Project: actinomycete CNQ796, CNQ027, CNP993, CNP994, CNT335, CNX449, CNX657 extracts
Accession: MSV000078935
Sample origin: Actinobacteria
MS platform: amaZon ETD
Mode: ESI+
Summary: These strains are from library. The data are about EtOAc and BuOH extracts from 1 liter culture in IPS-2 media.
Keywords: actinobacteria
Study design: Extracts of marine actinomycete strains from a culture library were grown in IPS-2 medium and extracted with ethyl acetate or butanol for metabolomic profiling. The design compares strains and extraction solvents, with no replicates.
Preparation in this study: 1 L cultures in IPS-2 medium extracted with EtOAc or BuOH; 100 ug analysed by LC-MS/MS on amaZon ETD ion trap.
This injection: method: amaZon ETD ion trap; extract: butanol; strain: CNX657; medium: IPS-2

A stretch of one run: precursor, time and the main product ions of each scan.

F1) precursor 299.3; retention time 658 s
strong (>30%): 132.5 136.4 226.1 238.0 239.9 254.3 257.3 259.0 276.1 277.1 278.2 280.2 281.1 282.1 282.8 297.5 299.2
medium (5-30%): 174.4 185.4 195.2 224.1 239.3 240.3 248.9 253.1 275.3 276.4 283.2

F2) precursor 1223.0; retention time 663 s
strong (>30%): 1222.9 1223.1
medium (5-30%): 878.1 1040.1 1040.3 1041.1
weak (<5%): 716.0 878.3

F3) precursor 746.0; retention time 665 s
strong (>30%): 301.1 327.9 423.2 430.0 483.3 493.2 494.3 505.0 506.1 521.1 633.3 642.0 661.5 662.5 673.6 676.3 677.6 679.3 706.3 707.9 709.7 715.4 721.1 726.7 729.6 730.8 732.3 736.2

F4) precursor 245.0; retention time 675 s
strong (>30%): 173.4 188.3 199.3 203.2 205.1 214.3 217.3 221.1 225.4 226.1 228.2
medium (5-30%): 129.4 156.3 185.3 187.4 189.3 200.2 205.4 208.6 209.3 210.3 218.1 222.0 222.6 224.5 227.2 234.9 236.6

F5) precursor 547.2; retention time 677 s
strong (>30%): 273.2 337.3 399.0 410.0 424.3 442.6 446.8 457.2 461.5 465.1 466.8 470.6 482.2 501.1 502.4 510.8 511.0 511.9 512.6 526.1 527.6 528.2 528.9 529.8 531.3 535.6 538.1 539.6

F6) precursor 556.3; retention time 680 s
strong (>30%): 425.2
medium (5-30%): 295.2 425.4 426.2 427.2 461.8 520.9 537.4 538.2 543.9
weak (<5%): 247.1 296.2 340.0 394.3 424.4 427.4 436.9 441.0 489.1 493.9 518.6 519.0 521.7 524.9 529.3 531.6 538.7 540.2

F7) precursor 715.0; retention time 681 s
strong (>30%): 504.9 526.5 554.8 598.9 640.7 657.9 676.8 677.9 680.3 691.7 696.5 699.6 707.9
medium (5-30%): 475.1 495.0 540.3 566.4 583.8 596.9 604.0 604.9 625.6 650.0 677.3 678.9 681.5 684.5 696.1

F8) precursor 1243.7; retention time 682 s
strong (>30%): 1244.0
medium (5-30%): 800.4 931.8 1064.0 1178.9 1204.9 1205.6
weak (<5%): 349.2 543.1 599.1 815.6 848.5 866.5 886.4 945.8 1058.0 1063.6 1066.3 1084.6 1094.0 1118.6 1124.5 1131.8 1151.4 1167.6 1168.6 1205.9 1225.6

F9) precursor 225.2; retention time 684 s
strong (>30%): 187.1 207.4 208.1 209.1
medium (5-30%): 150.3 153.4 169.3 181.5 182.4 183.2 184.2 185.1 196.1 197.1 199.4 200.9 201.4 204.0 205.6 206.2 209.5 210.0 215.4 217.1 225.1
weak (<5%): 139.2 152.6 157.5

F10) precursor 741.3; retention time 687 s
strong (>30%): 299.0 429.1 503.1 722.8
medium (5-30%): 267.1 300.1 324.9 355.1 359.0 429.8 452.0 503.9 519.4 597.3 598.0 616.0 638.0 643.6 673.6 679.2 683.0 703.5 705.9 716.6 718.0 722.2 723.5 725.4

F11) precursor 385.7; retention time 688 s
strong (>30%): 378.6 378.9
medium (5-30%): 312.1 334.8 366.2 367.1 368.2 368.7 369.1 369.5 374.3
weak (<5%): 213.2 227.1 257.1 263.0 265.2 274.2 275.0 303.3 320.5 334.3 340.0 341.2 349.2 357.2 363.9 366.5 375.5

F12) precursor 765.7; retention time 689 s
strong (>30%): 458.3 477.2 480.4 590.3 689.4 690.2 708.1 711.4 720.3 720.8 721.3 725.4 729.6 733.1 746.7 748.3 754.7 755.9 756.9
medium (5-30%): 612.4 646.6 671.2 680.7 702.8 721.9 742.0 745.5 749.3

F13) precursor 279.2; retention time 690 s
strong (>30%): 120.5 135.4 149.3 205.2 233.2 237.0 239.0 250.1 251.2 255.2 260.1 261.1 263.2 270.3
medium (5-30%): 166.3 183.3 193.9 203.1 205.4 209.1 234.3 236.0 237.1 237.9 254.2 258.3 262.2 271.0

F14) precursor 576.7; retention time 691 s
strong (>30%): 246.1 281.1 314.3 394.1 425.1 447.2 461.1 468.9 483.3 493.3 495.3 509.3 536.7 539.7 555.1 556.9 557.4 561.3 562.4 566.2
medium (5-30%): 325.2 355.1 454.0 507.8 516.2 542.6 565.0 568.1

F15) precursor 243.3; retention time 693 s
strong (>30%): 142.2 142.6 153.2 197.2 201.1 215.2 217.3 220.2 220.7 224.2 225.2 227.3 236.3
medium (5-30%): 156.3 159.4 160.3 171.4 172.3 174.1 188.3 200.5 207.5 209.5 221.7 226.2 227.9 229.8 243.2

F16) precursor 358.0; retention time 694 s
strong (>30%): 199.3 227.3 287.1 311.2 338.2 339.1 340.2 341.2
medium (5-30%): 228.3 241.1 244.3 245.0 260.1 268.0 275.4 282.3 284.1 285.2 302.1 316.8 318.9 320.5 321.0 324.1 328.8 332.1 333.7 339.4

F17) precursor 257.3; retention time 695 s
strong (>30%): 201.4 222.1 238.2 239.3 241.2
medium (5-30%): 107.5 115.5 116.5 131.4 167.4 170.3 172.1 177.4 184.5 187.3 210.2 211.0 213.3 214.0 215.1 217.1 226.5 229.3 231.0 233.2 234.2 235.1 240.4

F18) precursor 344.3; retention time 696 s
strong (>30%): 185.4 213.3 297.1 325.2 325.7 326.3 327.2
medium (5-30%): 168.4 185.6 213.5 214.3 228.2 231.1 247.2 272.1 278.6 280.2 283.4 284.1 287.3 298.0 301.1 302.1 309.1 319.8 322.0 324.0 327.5

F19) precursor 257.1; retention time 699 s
strong (>30%): 112.6 124.0 195.4 211.2 219.1 235.2 237.2 238.3 239.2 241.2
medium (5-30%): 103.6 117.6 127.4 157.1 173.4 194.1 201.4 209.3 215.2 219.4 228.1 233.1 235.5 236.0 237.8 248.1 253.6 254.1

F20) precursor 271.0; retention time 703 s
strong (>30%): 251.2 252.2 253.2 260.7
medium (5-30%): 117.0 121.6 136.4 193.5 200.3 205.4 213.3 216.3 219.3 226.8 227.3 229.2 231.1 233.3 238.8 241.3 247.3 251.5 253.4 254.3 255.1 259.5 261.2 271.2

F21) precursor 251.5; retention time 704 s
strong (>30%): 120.4 125.4 128.5 169.2 171.3 206.3 210.0 211.3 212.2 221.7 224.3 228.2 229.2 232.3 233.2 234.1 235.2 242.1 244.3
medium (5-30%): 117.4 135.3 136.4 137.3 166.3 204.3 208.3 230.1 236.1

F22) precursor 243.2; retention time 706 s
strong (>30%): 153.2 187.3 201.2 203.1 220.2 224.1 225.2 233.5 243.2
medium (5-30%): 127.4 142.1 142.4 143.0 144.0 156.4 159.4 175.4 182.5 183.3 186.4 194.1 197.4 202.1 205.7 221.3 221.8 225.9 226.5

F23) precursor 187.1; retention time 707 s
strong (>30%): 127.5 136.3 164.2 169.3 170.4
medium (5-30%): 109.5 112.5 115.4 116.8 123.1 123.9 125.4 127.7 128.6 137.0 142.6 143.3 146.3 158.9 163.7 165.1 167.0 168.1 169.5 171.1 178.0
weak (<5%): 155.1 159.2

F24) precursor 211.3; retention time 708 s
strong (>30%): 126.4 168.1 171.1 172.1 173.2 174.6 182.3 182.7 183.6 188.0 193.3 194.2 195.3 198.6 202.5
medium (5-30%): 123.5 130.8 137.3 138.4 153.4 167.2 190.8 192.0 194.7 201.5 203.2 204.1 211.2

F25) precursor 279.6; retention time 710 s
strong (>30%): 120.6 149.3 204.2 204.9 205.3 213.3 237.1 237.3 255.0 261.2 263.2
medium (5-30%): 120.8 150.4 166.0 167.4 176.0 206.1 229.3 233.3 234.0 238.1 238.8 240.1 243.3 244.8 252.4 260.1 262.2

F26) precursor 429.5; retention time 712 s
strong (>30%): 318.9 393.3 395.4 410.2 411.3 411.8 413.3 422.2
medium (5-30%): 171.3 268.9 289.4 297.2 298.2 316.2 321.0 331.2 355.1 359.0 369.2 383.5 385.9 389.1 400.3 409.7 412.4 416.1 419.4 422.6

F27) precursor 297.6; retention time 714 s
strong (>30%): 265.2 278.2 279.2 280.2 281.0 281.3 291.5
medium (5-30%): 164.4 187.0 188.2 225.3 232.2 239.0 239.9 245.3 254.9 257.2 261.3 267.1 268.3 270.3 273.9 275.1 276.2 279.5 288.1 288.6 293.4

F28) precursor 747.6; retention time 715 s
strong (>30%): 495.3 677.5 678.5 717.7 729.7 747.6 748.0
medium (5-30%): 433.4 470.6 501.9 517.5 536.3 589.1 655.6 656.8 668.4 676.4 678.0 683.8 710.0 710.6 712.2 721.0 727.4 727.9 728.8 735.4 736.9

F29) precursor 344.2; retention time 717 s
strong (>30%): 185.4 213.3 231.2 326.2 327.3
medium (5-30%): 213.5 214.5 243.4 247.1 271.1 286.4 297.2 299.1 303.7 307.4 308.1 309.4 315.2 321.9 325.1 326.4 328.5 334.6 334.8 335.4 335.8 338.0 341.1

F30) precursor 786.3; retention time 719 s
strong (>30%): 232.4 391.0 470.2 470.8 598.3 598.6 610.5 622.3 662.4 668.1 669.0 676.2 694.3 695.8 706.3 712.8 720.0 730.5 733.1 740.6 748.3 748.8 751.7 760.4 766.1 767.4 772.1 777.0

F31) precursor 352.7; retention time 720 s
strong (>30%): 329.4
medium (5-30%): 329.6 330.4 330.8 333.2 336.3
weak (<5%): 189.3 205.3 217.4 219.3 231.3 267.0 291.8 293.0 301.3 305.2 307.1 309.9 311.8 314.9 315.7 316.2 331.2 333.6 335.2 335.4 336.7 343.1

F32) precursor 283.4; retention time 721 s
strong (>30%): 265.2
medium (5-30%): 113.8 125.4 152.5 163.4 187.2 229.1 232.8 237.2 238.2 239.3 243.2 246.2 247.3 248.4 254.3 255.2 260.0 261.1 263.2 264.1 265.4 266.0 266.3 269.3 274.6 276.8 283.0

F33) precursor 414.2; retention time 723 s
strong (>30%): 380.5 395.4 396.2 396.6 397.4 397.7 398.3 399.6
medium (5-30%): 229.3 257.3 275.2 302.3 303.1 343.1 348.9 352.2 369.1 371.3 373.3 378.2 380.9 385.1 391.8 392.8 394.4 401.9 402.6 406.6

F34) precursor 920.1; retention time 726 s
strong (>30%): 678.0 790.0
medium (5-30%): 658.0 678.9 780.6 790.3 791.0 845.9 886.3 900.5 909.6
weak (<5%): 320.9 463.0 565.9 566.9 659.0 770.1 803.5 819.5 838.9 846.3 853.4 861.4 881.6 884.0 892.4 901.1 901.5

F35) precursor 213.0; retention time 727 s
strong (>30%): 173.2 183.3 190.5 194.2 195.3
medium (5-30%): 130.5 139.1 141.6 148.4 156.5 167.1 171.3 173.4 177.4 181.3 182.1 183.6 184.3 188.1 189.4 191.2 192.0 193.4 196.2 197.1 198.2 198.6
weak (<5%): 153.2

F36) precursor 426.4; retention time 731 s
strong (>30%): 287.1 295.2 296.2 317.6 329.2 353.3 362.4 367.2 369.3 379.2 380.1 381.6 386.9 388.1 397.1 407.1 408.2 409.3 410.3 411.3 413.6
medium (5-30%): 286.1 378.6 400.0 406.6 409.8 415.8 416.2

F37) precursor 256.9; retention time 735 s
strong (>30%): 237.3 238.1
medium (5-30%): 125.4 129.4 130.4 139.5 149.2 174.5 201.4 205.3 207.3 209.5 210.2 211.2 212.0 215.0 217.0 219.2 222.3 228.1 230.1 232.2 233.1 235.8 239.1 240.3 241.1 245.3

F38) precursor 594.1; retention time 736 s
strong (>30%): 355.1 494.3 550.1 576.4
medium (5-30%): 356.0 426.0 453.8 455.3 510.2 513.0 524.4 533.0 535.8 537.4 540.6 552.0 554.5 558.1 561.1 566.5 575.1 575.7 576.6 578.7 581.9 585.2 585.5 586.6

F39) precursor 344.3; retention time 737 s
strong (>30%): 185.3 213.3 325.2 326.1 327.2
medium (5-30%): 143.4 185.6 195.3 197.2 214.3 231.3 242.3 255.1 257.1 274.4 278.8 283.4 297.1 301.3 303.7 305.0 308.2 313.9 327.4 328.2 336.8 338.1 344.1

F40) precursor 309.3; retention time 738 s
strong (>30%): 196.3 258.1 290.3 291.2 293.1 301.8 309.5
medium (5-30%): 154.2 166.2 203.1 225.0 249.9 250.5 252.1 262.1 266.8 269.0 269.3 270.8 280.9 282.0 292.1 292.3 296.1 299.3 300.3 300.5 308.9

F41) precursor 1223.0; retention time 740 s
strong (>30%): 1040.2 1222.9 1223.2
medium (5-30%): 878.1 1041.1
weak (<5%): 716.0 878.3 879.1 1040.4

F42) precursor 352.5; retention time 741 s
strong (>30%): 329.4
medium (5-30%): 253.8 328.6 329.6 330.5 333.3 334.3 335.1 336.2 340.9
weak (<5%): 185.4 189.2 217.4 221.3 223.3 245.3 259.3 300.6 305.2 309.4 327.4 327.9 330.7 331.1 331.5 332.6 333.9 337.1

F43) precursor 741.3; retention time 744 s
strong (>30%): 299.1 325.0 429.1 503.1 709.9 722.0 726.8
medium (5-30%): 281.1 284.1 284.9 300.1 320.0 355.2 538.6 559.6 583.9 615.0 639.8 642.0 653.3 660.1 678.6 688.8 694.6 702.1 713.4 722.5 730.8

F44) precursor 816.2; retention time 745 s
strong (>30%): 355.1 356.1
medium (5-30%): 267.1 269.0 285.1 285.3 299.1 355.3 357.2 499.1 503.2 517.1 558.8 661.9 669.5 685.5 689.0 723.5 726.9 743.3 760.2 761.9 774.5 780.8 784.9 789.1 797.3 798.5

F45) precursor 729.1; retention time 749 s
strong (>30%): 342.1 422.0 489.1 513.8 533.8 579.8 636.6 641.7 663.8 667.3 667.8 681.0 683.1 691.6 692.2 692.9 694.4 694.7 708.8 709.4 710.2 711.4 713.1 714.0 716.8 719.3 720.9 722.3

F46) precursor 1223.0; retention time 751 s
strong (>30%): 1223.0 1223.2
medium (5-30%): 878.0 1040.1
weak (<5%): 858.0 1040.3

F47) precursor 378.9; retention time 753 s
strong (>30%): 184.3 185.4 213.3 220.2 223.3 236.6 239.1 252.3 276.3 289.2 312.3 315.1 316.4 319.6 331.1 333.1 341.8 342.3 345.2 349.8 351.1 359.2 360.1 361.2 362.1 363.0 368.7 369.1

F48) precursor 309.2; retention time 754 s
strong (>30%): 196.3 267.3 291.1 292.1 293.0 298.5
medium (5-30%): 124.8 195.3 196.5 203.2 211.3 219.6 222.4 251.3 253.5 262.2 263.4 268.5 269.2 285.1 285.9 287.1 290.0 290.2 291.4 295.8 301.4 302.3

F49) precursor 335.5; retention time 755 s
strong (>30%): 204.3 292.8 301.6 316.1 316.9 317.9 319.1 320.6 326.2
medium (5-30%): 133.1 175.4 189.3 205.1 239.3 256.3 277.1 288.1 291.2 296.8 298.3 298.9 299.8 305.5 311.8 313.9 317.3 318.7 326.6

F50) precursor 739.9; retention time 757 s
strong (>30%): 299.0 429.1 476.1 492.6 503.0 590.0 591.1 595.3 597.8 600.8 672.1 673.6 677.5 696.8 701.8 702.9 703.7 708.3 717.1 719.8 720.2 720.6 721.5 723.1 729.3 729.9 730.4 731.1

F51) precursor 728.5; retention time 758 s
strong (>30%): 388.6 478.4 555.6 561.2 564.1 615.8 645.3 648.3 649.3 650.2 680.5 690.7 691.5 692.9 707.3 708.4 709.4 711.4 718.3 719.0 721.4
medium (5-30%): 350.4 406.6 600.1 645.6 707.8 708.9 710.7
